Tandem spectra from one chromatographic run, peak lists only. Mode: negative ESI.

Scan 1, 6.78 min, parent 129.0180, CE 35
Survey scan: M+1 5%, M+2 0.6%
55.0175 (4), 57.0332 (45), 58.9925 (39), 67.0175 (100), 68.9944 (31), 71.0126 (5), 83.0123 (8), 85.0282 (25), 111.0074 (4), 129.0177 (9)

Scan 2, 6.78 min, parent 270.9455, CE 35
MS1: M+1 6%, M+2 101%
78.9175 (100)

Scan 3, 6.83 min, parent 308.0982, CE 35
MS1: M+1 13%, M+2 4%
87.0074 (100), 98.0597 (18), 170.0446 (12)

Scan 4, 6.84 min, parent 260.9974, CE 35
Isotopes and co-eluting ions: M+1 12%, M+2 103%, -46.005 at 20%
78.9175 (100), 80.9154 (27)

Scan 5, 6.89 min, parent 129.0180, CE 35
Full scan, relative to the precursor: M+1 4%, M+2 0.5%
57.0332 (33), 71.0125 (30), 72.9650 (29), 72.9914 (29), 74.0233 (89), 80.9943 (47), 85.0280 (100), 87.0435 (85), 87.0548 (77), 88.0387 (49), 112.0391 (61), 113.0232 (43)

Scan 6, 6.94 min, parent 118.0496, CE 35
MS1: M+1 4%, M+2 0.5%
72.0077 (92), 74.0233 (100), 118.0496 (39)

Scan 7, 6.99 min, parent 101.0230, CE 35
55.0176 (7), 56.9944 (100), 60.9917 (54), 71.0124 (11), 73.0281 (6), 83.0125 (4), 99.0414 (4), 101.0231 (6)

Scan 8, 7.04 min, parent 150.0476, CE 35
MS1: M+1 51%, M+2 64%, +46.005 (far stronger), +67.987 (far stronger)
71.0125 (61), 78.9576 (100), 88.0388 (35), 122.0361 (83)

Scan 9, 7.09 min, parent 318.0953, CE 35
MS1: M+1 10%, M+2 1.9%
60.9917 (25), 78.9576 (47), 96.9682 (9), 122.9838 (4), 124.9995 (33), 152.9946 (24), 167.0103 (4), 171.0051 (100), 181.0259 (5), 182.0577 (11), 197.0210 (28), 226.0480 (9), 256.0950 (4)

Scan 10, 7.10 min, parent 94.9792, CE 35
76.9686 (100), 94.9792 (52)

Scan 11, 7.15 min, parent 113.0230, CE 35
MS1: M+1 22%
58.0367 (3), 68.9943 (4), 71.0125 (100), 71.0489 (6), 86.0315 (7), 87.0075 (7), 87.0349 (12)

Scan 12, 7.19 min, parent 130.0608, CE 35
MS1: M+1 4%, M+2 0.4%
88.0390 (100)

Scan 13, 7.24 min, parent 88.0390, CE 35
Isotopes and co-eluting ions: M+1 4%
86.0234 (1), 88.0390 (100)

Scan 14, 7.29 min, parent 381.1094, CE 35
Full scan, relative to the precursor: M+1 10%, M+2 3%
79.9558 (4), 124.0060 (100)

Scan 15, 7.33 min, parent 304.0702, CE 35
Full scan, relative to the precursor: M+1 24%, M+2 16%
79.9559 (6), 124.0060 (100)

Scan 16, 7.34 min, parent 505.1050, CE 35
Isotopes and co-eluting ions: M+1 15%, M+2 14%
124.0060 (100)

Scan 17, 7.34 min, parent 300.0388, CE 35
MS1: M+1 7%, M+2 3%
71.0125 (4), 79.9559 (4), 115.0023 (18), 124.0060 (100), 175.0236 (24)

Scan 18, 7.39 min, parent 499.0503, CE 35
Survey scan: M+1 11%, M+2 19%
124.0060 (100)

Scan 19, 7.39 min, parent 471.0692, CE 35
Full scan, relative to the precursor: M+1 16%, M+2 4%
78.9576 (100), 96.9682 (35), 124.0060 (11), 134.0458 (8), 150.9791 (6), 211.0005 (7), 346.0552 (41)

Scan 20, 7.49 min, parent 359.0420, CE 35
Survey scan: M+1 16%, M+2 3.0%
61.0088 (3), 83.0124 (12), 85.0281 (5), 95.0124 (18), 111.0075 (6), 113.0230 (5), 115.0023 (7), 139.0023 (23), 139.0189 (5), 157.0131 (7), 175.0236 (15), 201.0201 (100), 219.0311 (4), 359.0428 (4)

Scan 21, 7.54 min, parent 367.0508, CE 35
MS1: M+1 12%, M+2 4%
57.0332 (10), 59.0125 (7), 71.0125 (23), 83.0124 (4), 85.0281 (7), 87.0074 (71), 89.0230 (7), 101.0230 (18), 111.0074 (7), 115.0023 (65), 129.0179 (21), 147.0286 (7), 175.0236 (100), 191.0191 (3)

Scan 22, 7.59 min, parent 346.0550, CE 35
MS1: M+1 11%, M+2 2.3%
78.9576 (100), 96.9682 (34), 134.0459 (14), 150.9790 (4), 346.0555 (4)

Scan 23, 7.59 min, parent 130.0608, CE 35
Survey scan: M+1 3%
70.0284 (4), 88.0390 (100), 113.0343 (7), 114.0183 (11)

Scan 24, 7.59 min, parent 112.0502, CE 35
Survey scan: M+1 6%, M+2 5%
57.0332 (1), 68.9941 (1), 72.9916 (1), 79.9559 (1), 85.0281 (4), 95.0235 (1), 96.0188 (1), 110.0344 (1), 112.0503 (100)

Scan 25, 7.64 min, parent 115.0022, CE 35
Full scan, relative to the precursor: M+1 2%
59.0125 (6), 71.0124 (10), 87.0074 (100), 115.0024 (3)

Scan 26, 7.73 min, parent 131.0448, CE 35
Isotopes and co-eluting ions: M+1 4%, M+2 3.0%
90.9698 (76), 107.0348 (66), 115.0028 (40), 115.0405 (52), 116.0241 (100)

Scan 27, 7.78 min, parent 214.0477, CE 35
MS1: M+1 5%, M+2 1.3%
78.9576 (61), 140.0104 (100), 152.9946 (24), 214.0478 (37)

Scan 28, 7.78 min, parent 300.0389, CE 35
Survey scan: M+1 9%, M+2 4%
71.0124 (4), 79.9559 (5), 115.0024 (16), 124.0060 (100), 175.0236 (25)

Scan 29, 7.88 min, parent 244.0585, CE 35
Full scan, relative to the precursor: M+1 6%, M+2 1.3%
60.9917 (64), 78.9576 (100), 95.9604 (30), 96.9682 (74), 122.9839 (25), 138.9788 (3), 152.0106 (22)

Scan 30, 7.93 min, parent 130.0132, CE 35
58.0285 (28), 70.0285 (4), 88.0390 (100), 113.0344 (8), 114.0184 (11)

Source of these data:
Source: Mus musculus
Instrument: Thermo Q Exactive Orbitrap
Preparation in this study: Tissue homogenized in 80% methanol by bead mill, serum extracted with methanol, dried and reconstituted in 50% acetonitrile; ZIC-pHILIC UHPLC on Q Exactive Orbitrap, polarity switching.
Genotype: Akita diabetic dam
Treatment: 13C-glucose infusion of dam for 3 hours
Time: embryonic day 18
Material: fetal brain
Health: diabetic pregnancy (hyperglycemic)
Data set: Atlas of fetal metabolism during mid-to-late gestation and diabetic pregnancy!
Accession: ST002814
